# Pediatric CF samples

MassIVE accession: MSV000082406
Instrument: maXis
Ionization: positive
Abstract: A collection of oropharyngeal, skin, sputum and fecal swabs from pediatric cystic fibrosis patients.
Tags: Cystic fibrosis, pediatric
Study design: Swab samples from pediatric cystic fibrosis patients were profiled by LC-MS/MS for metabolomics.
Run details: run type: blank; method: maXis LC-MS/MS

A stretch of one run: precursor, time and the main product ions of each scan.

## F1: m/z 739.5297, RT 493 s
132.100:60 184.072:103 311.266:57 325.200:70 451.265:999 452.270:300 453.271:71 494.235:61 736.475:57 737.481:91

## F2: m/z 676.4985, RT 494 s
133.083:82 177.111:134 337.105:856 365.134:999 366.139:200 659.482:82 673.524:74 674.412:216 674.906:137 676.499:305

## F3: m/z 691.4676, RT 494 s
133.085:295 184.072:151 261.111:403 365.135:135 451.267:999 452.265:130 510.409:287 511.424:220 540.823:112 689.422:143

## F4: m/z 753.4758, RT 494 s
184.072:115 311.182:97 325.195:389 451.265:999 452.267:183 751.385:143 751.445:185 751.509:114 751.941:145 753.472:183

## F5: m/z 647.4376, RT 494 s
209.776:67 325.197:71 337.105:999 338.103:73 639.415:73 641.397:82 641.916:74 645.332:69 645.399:123 645.439:152

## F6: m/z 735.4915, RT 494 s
184.074:999 221.140:212 307.270:138 365.135:130 421.189:152 451.259:316 727.472:178 731.430:181 732.430:332 733.467:337

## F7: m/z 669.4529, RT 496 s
89.060:196 133.087:270 177.114:170 325.197:357 326.208:152 355.293:102 365.137:999 366.139:238 655.499:109 663.415:116

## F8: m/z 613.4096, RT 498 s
117.093:90 133.089:82 159.116:49 233.176:50 325.193:74 411.354:61 447.291:68 611.345:98 611.399:48 613.407:999

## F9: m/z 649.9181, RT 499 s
133.087:90 177.116:43 265.159:45 325.191:47 337.103:999 338.107:229 534.343:42 638.935:65 641.404:120 647.431:108

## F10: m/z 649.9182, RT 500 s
257.078:59 337.104:999 338.107:154 383.250:44 395.239:43 638.924:54 641.412:103 641.906:68 642.408:48 647.451:132

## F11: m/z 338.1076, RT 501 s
119.089:47 150.091:79 152.114:50 194.079:101 195.087:137 224.127:999 224.176:33 225.132:236 240.098:46 336.248:194

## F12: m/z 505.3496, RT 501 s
166.980:21 169.089:26 223.098:30 233.139:26 246.146:21 276.128:32 377.193:24 502.374:194 503.387:46 505.350:999

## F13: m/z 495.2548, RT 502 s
109.066:71 109.109:72 134.086:74 207.032:75 207.064:103 212.102:98 383.131:125 439.198:514 440.193:98 495.253:999

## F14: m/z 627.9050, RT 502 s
133.086:296 177.111:540 285.278:197 325.199:999 411.358:230 611.473:265 616.903:205 619.397:426 619.916:211 625.450:208

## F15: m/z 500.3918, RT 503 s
93.070:562 117.071:683 121.062:999 122.069:545 124.078:809 127.075:519 173.138:489 261.100:541 497.281:921 497.364:541

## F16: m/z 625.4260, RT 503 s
89.062:195 133.085:189 177.109:171 221.144:124 226.952:114 325.196:999 395.366:167 411.359:322 619.400:265 623.382:197

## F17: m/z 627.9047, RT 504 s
133.084:384 279.235:117 325.197:999 364.197:116 375.224:124 393.351:317 395.359:187 411.363:171 611.479:181 619.391:149

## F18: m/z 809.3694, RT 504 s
175.076:49 184.072:230 267.175:45 337.103:233 465.334:56 469.525:47 495.256:999 496.254:158 499.249:46 563.370:46

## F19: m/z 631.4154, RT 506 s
111.117:97 133.086:233 147.083:112 325.199:180 367.116:124 489.352:99 613.403:94 628.442:77 629.415:85 631.415:999

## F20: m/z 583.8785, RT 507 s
117.090:431 133.085:999 163.078:421 169.024:358 177.115:538 367.118:496 499.186:506 505.790:379 575.353:476 581.296:354

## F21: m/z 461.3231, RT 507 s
105.071:71 111.044:60 121.071:57 161.132:80 187.150:60 293.143:64 425.345:77 458.349:92 459.359:107 461.320:999

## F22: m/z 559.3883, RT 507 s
133.088:818 157.119:409 169.025:999 177.108:460 229.038:434 301.103:511 367.168:417 553.355:400 556.331:423 557.344:738

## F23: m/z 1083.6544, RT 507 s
221.137:76 383.213:83 491.330:108 567.302:129 609.274:75 638.103:101 687.831:102 743.631:79 855.173:79 1083.652:999

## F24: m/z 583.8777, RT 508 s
89.061:560 133.084:999 163.073:445 169.028:884 177.112:982 325.200:651 337.109:643 433.190:467 463.209:505 581.282:675

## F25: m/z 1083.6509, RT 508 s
411.357:95 489.365:89 495.249:105 534.461:87 616.441:132 664.746:97 918.919:91 1079.605:91 1079.670:87 1083.656:999

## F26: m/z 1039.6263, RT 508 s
137.100:99 219.113:76 221.130:84 307.258:84 413.192:78 433.775:80 634.511:100 727.085:81 1037.680:95 1039.627:999

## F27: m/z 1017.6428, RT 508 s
521.239:133 615.404:119 616.432:114 996.648:182 997.674:146 1013.492:452 1013.566:154 1014.498:234 1015.500:131 1017.641:999

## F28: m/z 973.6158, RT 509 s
169.085:64 193.116:97 273.243:111 327.208:64 431.051:64 497.265:93 568.334:77 952.649:258 971.592:70 973.614:999

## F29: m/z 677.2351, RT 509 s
140.068:127 163.076:156 337.104:419 365.135:999 457.131:175 512.430:117 514.406:407 515.415:159 555.192:135 677.233:789

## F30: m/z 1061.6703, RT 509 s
399.185:69 514.863:78 579.493:68 602.363:70 615.430:86 758.529:69 1040.711:183 1041.713:76 1059.621:74 1061.674:999

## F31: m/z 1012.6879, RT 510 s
177.111:169 185.197:155 221.136:116 229.216:139 494.025:122 517.474:114 592.354:102 995.663:999 996.657:350 997.667:118

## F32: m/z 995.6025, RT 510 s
89.058:54 308.203:57 462.983:58 560.975:64 601.309:128 606.314:57 684.015:53 689.931:63 728.345:53 995.596:999

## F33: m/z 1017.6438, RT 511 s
389.270:65 455.165:60 579.320:68 601.310:300 996.658:90 997.645:111 998.684:77 1014.476:147 1015.496:63 1017.641:999

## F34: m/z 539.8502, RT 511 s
89.058:846 125.001:614 133.087:999 151.013:667 177.116:732 197.217:728 345.126:629 401.296:629 499.191:728 537.366:873

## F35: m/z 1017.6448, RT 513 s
105.068:99 215.144:89 505.255:118 579.333:89 601.308:878 602.314:435 617.282:165 996.666:136 997.656:91 1017.643:999

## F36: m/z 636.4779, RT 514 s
117.091:964 175.132:999 233.175:670 291.220:356 325.196:435 331.208:311 337.108:387 389.257:378 447.290:477 633.425:264

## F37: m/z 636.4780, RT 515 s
117.090:999 157.122:226 175.133:862 233.174:619 291.216:455 325.194:152 337.102:162 349.260:201 389.248:193 633.436:178

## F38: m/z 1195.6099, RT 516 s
601.310:145 602.307:34 617.284:999 618.285:281 618.360:20 619.287:158 620.293:31

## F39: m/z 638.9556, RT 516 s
117.090:941 175.132:938 233.173:999 291.215:257 325.203:500 326.202:259 337.106:327 447.303:306 621.419:307 637.301:441

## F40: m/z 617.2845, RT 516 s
95.086:89 203.019:69 300.107:68 515.220:68 561.233:107 562.229:69 563.246:98 614.413:224 615.424:414 617.290:999

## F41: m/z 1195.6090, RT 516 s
601.309:140 602.317:64 617.284:999 618.288:282 619.284:96 620.286:23

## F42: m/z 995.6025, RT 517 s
163.077:37 335.684:51 413.320:92 414.333:44 415.332:44 579.328:39 601.310:663 602.309:134 993.687:42 995.598:999

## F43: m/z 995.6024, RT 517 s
83.050:34 89.056:43 177.128:33 219.130:45 413.324:63 579.322:61 601.307:490 602.313:189 993.679:32 995.599:999

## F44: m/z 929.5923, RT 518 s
274.244:77 311.290:47 481.273:71 601.312:147 602.316:84 908.617:92 909.599:66 927.566:48 927.631:79 929.589:999

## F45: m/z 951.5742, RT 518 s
133.085:52 407.223:42 431.408:41 505.201:45 559.626:59 562.076:48 601.310:280 602.311:115 893.456:41 951.576:999

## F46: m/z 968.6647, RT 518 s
141.167:154 239.144:86 309.277:92 459.269:101 567.262:94 601.308:401 602.309:93 951.638:999 952.645:522 953.636:131

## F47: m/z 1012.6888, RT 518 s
185.183:74 229.215:100 503.297:85 548.336:74 601.308:999 602.313:401 995.663:602 996.675:203 997.677:166 1010.685:98

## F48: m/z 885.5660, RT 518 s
227.128:52 277.221:86 293.222:64 533.366:78 551.293:53 575.290:70 601.310:230 761.432:51 864.614:77 885.564:999

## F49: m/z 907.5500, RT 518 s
141.166:39 184.067:58 459.279:48 471.197:40 519.325:42 567.864:43 601.311:752 602.318:332 603.312:87 907.551:999

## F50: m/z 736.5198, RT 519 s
154.085:157 172.096:91 184.074:319 538.448:200 556.455:999 557.460:289 558.463:90 574.461:132 575.477:86 736.518:131

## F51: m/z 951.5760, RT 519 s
169.101:26 185.191:25 264.064:24 455.245:25 541.303:25 601.312:114 602.307:80 717.070:27 949.578:31 951.573:999

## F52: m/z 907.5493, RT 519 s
139.074:51 177.110:51 366.205:35 463.239:36 491.278:41 601.310:427 601.471:34 602.308:181 603.314:42 907.549:999

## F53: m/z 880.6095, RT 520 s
85.103:187 141.162:218 273.241:501 547.324:197 591.354:225 723.417:222 863.578:999 864.586:732 877.581:470 878.580:196

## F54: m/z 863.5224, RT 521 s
184.075:47 191.147:36 259.121:56 259.203:36 285.138:46 601.310:59 618.778:40 716.583:36 861.584:48 863.518:999

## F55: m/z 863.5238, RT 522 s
121.106:29 149.056:29 181.076:32 184.073:44 213.162:28 309.275:30 415.247:37 498.197:36 861.564:38 863.521:999

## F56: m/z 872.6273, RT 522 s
249.219:69 279.147:67 309.277:999 310.283:76 411.286:72 421.783:94 809.410:72 855.591:70 870.552:71 872.635:438

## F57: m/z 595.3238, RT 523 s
152.994:176 162.977:164 180.988:940 199.001:186 234.998:178 237.052:104 244.990:128 262.994:999 319.053:199 381.349:117

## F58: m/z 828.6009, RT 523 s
133.087:52 184.074:80 291.274:31 309.278:999 310.283:120 353.309:53 365.145:36 441.371:32 825.455:30 828.601:155

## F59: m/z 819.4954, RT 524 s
135.108:51 149.059:50 184.073:187 435.213:53 504.328:66 636.591:95 637.589:80 654.607:71 817.490:68 819.497:999

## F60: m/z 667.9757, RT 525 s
115.073:195 117.090:999 175.131:639 186.124:192 233.174:505 283.260:474 325.196:340 365.133:721 389.255:284 665.433:420
